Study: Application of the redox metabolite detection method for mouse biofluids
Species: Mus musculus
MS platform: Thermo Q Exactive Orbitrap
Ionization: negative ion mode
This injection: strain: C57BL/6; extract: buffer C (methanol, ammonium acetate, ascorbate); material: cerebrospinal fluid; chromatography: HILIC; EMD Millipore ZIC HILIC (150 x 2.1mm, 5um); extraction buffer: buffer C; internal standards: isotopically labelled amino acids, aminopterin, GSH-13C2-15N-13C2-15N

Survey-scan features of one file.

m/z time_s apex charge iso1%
143.036 5 2.0e4 - -
152.046 9 3.1e4 - -
111.937 9 2.4e4 - -
252.073 9 2.3e4 - -
215.057 9 2.2e4 - -
189.078 11 2.3e4 - -
177.067 11 1.9e4 - -
201.113 17 2.1e4 - -
125.024 17 2.1e4 - -
142.051 18 2.2e4 - -
120.020 18 2.2e4 - -
194.057 18 2.1e4 - -
197.155 18 2.0e4 - -
150.031 20 2.7e4 - -
223.134 21 2.5e4 - -
95.025 21 2.4e4 - -
135.056 23 3.4e4 - -
213.015 23 2.5e4 - -
203.058 23 2.4e4 - -
144.976 23 2.4e4 - -
169.087 24 3.4e4 - -
119.025 24 3.1e4 - -
134.047 24 2.8e4 - -
166.062 24 2.1e4 - -
139.015 24 2.0e4 - -
174.067 24 1.9e4 - -
96.970 26 2.2e4 - -
166.023 26 1.9e4 - -
220.936 28 3.9e4 - -
130.051 28 2.2e4 - -
123.009 28 1.9e4 - -
93.019 29 3.6e4 - -
213.143 29 2.0e4 - -
94.984 29 1.9e4 - -
159.103 31 2.8e4 - -
151.076 31 2.0e4 - -
90.010 32 3.5e4 - -
394.965 32 2.3e4 - -
114.936 34 8.5e4 - -
180.989 34 2.0e4 - -
169.087 35 3.5e4 - -
113.097 35 2.4e4 - -
138.944 35 1.9e4 - -
133.066 37 2.3e4 - -
96.977 38 9.6e4 - -
131.036 38 7.8e4 - -
249.171 38 2.3e4 - -
134.047 40 3.5e4 - -
146.047 40 2.9e4 - -
149.061 40 2.5e4 - -
103.004 40 2.3e4 - -
123.009 40 1.9e4 - -
191.108 41 2.8e4 - -
113.036 41 2.4e4 - -
93.019 43 3.6e4 - -
157.051 43 2.5e4 - -
170.082 43 2.3e4 - -
199.134 43 2.2e4 - -
114.936 44 6.3e4 - -
131.036 44 5.4e4 - -
136.052 44 2.7e4 - -
105.936 44 2.6e4 - -
180.034 46 2.1e4 - -
136.943 46 2.0e4 - -
152.046 46 1.9e4 - -
103.999 47 2.3e4 - -
145.087 47 2.1e4 - -
134.047 50 3.4e4 - -
244.985 52 2.6e4 - -
339.327 52 2.2e4 - -
110.025 53 1.9e5 - -
105.056 53 2.7e4 - -
114.936 55 6.8e4 - -
131.036 55 5.0e4 - -
159.103 55 1.9e4 - -
96.977 56 1.1e5 - -
123.045 58 1.9e4 - -
169.087 59 4.5e4 - -
298.047 61 3.4e4 - -
341.196 61 2.5e4 - -
232.925 61 2.2e4 - -
133.041 61 2.0e4 - -
165.997 61 2.0e4 - -
128.997 62 3.0e4 - -
201.113 62 2.1e4 - -
135.020 62 2.0e4 - -
207.012 65 3.0e4 - -
112.004 67 2.1e4 - -
140.035 68 2.4e4 - -
180.034 70 2.3e4 - -
132.020 70 1.9e4 - -
131.036 71 3.8e4 - -
395.390 71 2.0e4 - -
170.082 71 2.0e4 - -
141.056 71 2.0e4 - -
159.103 73 2.5e4 - -
125.024 73 2.1e4 - -
280.207 74 2.1e4 - -
166.023 74 1.9e4 - -
167.038 77 2.6e4 - -
212.075 77 2.6e4 - -
112.999 77 2.3e4 - -
136.974 77 2.3e4 - -
315.291 77 2.2e4 - -
113.097 77 2.1e4 - -
131.036 79 3.8e4 - -
93.019 79 3.5e4 - -
145.087 80 2.2e4 - -
182.964 80 2.0e4 - -
152.044 82 2.3e4 - -
139.077 82 2.1e4 - -
126.056 82 2.1e4 - -
125.097 82 2.1e4 - -
94.030 82 2.0e4 - -
244.906 83 3.6e4 - -
236.174 83 2.0e4 - -
221.182 85 2.4e4 - -
144.976 85 2.2e4 - -
133.945 85 2.1e4 - -
166.023 85 1.9e4 - -
131.036 86 4.1e4 - -
180.989 86 2.3e4 - -
96.970 86 2.2e4 - -
353.216 86 1.9e4 - -
297.280 88 2.0e4 - -
134.047 91 3.2e4 - -
165.997 92 2.2e4 - -
221.155 94 2.1e4 - -
133.066 95 2.8e4 - -
166.023 97 2.4e4 - -
144.976 97 2.4e4 - -
156.943 97 2.1e4 - -
159.066 97 2.0e4 - -
170.082 97 1.9e4 - -
93.019 98 3.4e4 - -
130.095 98 2.1e4 - -
108.046 100 2.1e4 - -
166.044 100 1.9e4 - -
114.936 101 6.0e4 - -
334.896 101 2.7e4 - -
394.966 101 2.7e4 - -
105.989 101 2.4e4 - -
213.015 101 2.2e4 - -
105.056 103 2.3e4 - -
141.056 103 2.3e4 - -
123.045 104 2.1e4 - -
123.009 104 1.9e4 - -
240.059 106 2.4e4 - -
128.997 106 2.3e4 - -
149.036 106 2.0e4 - -
187.062 107 2.2e4 - -
206.163 107 2.0e4 - -
172.970 107 2.0e4 - -
154.943 109 2.7e4 - -
163.077 109 2.4e4 - -
435.958 110 6.4e4 - -
194.940 110 2.1e4 - -
297.917 110 1.9e4 - -
282.911 112 2.4e4 - -
134.036 112 2.3e4 - -
252.073 112 2.0e4 - -
112.004 112 1.9e4 - -
280.953 113 6.2e4 - -
313.078 113 4.5e4 - -
279.127 113 2.2e4 - -
94.005 113 2.0e4 - -
80.012 113 1.9e4 - -
266.151 115 5.9e4 - -
131.036 115 3.7e4 - -
251.096 115 2.6e4 - -
153.031 115 2.0e4 - -
267.144 115 2.0e4 - -
437.241 117 6.9e4 1 22
298.979 117 5.8e4 - -
310.878 117 2.8e4 - -
300.975 117 2.3e4 - -
257.925 117 2.3e4 - -
239.129 117 2.2e4 - -
125.036 117 2.1e4 - -
180.989 117 2.0e4 - -
239.060 118 1.8e5 - -
223.028 118 1.4e5 - -
236.096 118 3.6e4 - -
131.035 118 3.2e4 - -
153.092 118 3.0e4 - -
168.989 118 2.3e4 - -
108.020 118 2.2e4 - -
163.062 120 1.4e5 - -
134.047 120 3.3e4 - -
234.158 120 3.0e4 - -
156.943 120 2.1e4 - -
221.182 121 2.5e4 - -
128.997 121 2.3e4 - -
269.139 123 3.4e4 - -
281.104 123 2.8e4 - -
103.999 123 2.7e4 - -
157.051 123 2.4e4 - -
213.143 123 2.2e4 - -
230.997 124 9.1e4 - -
385.116 124 4.7e4 1 20
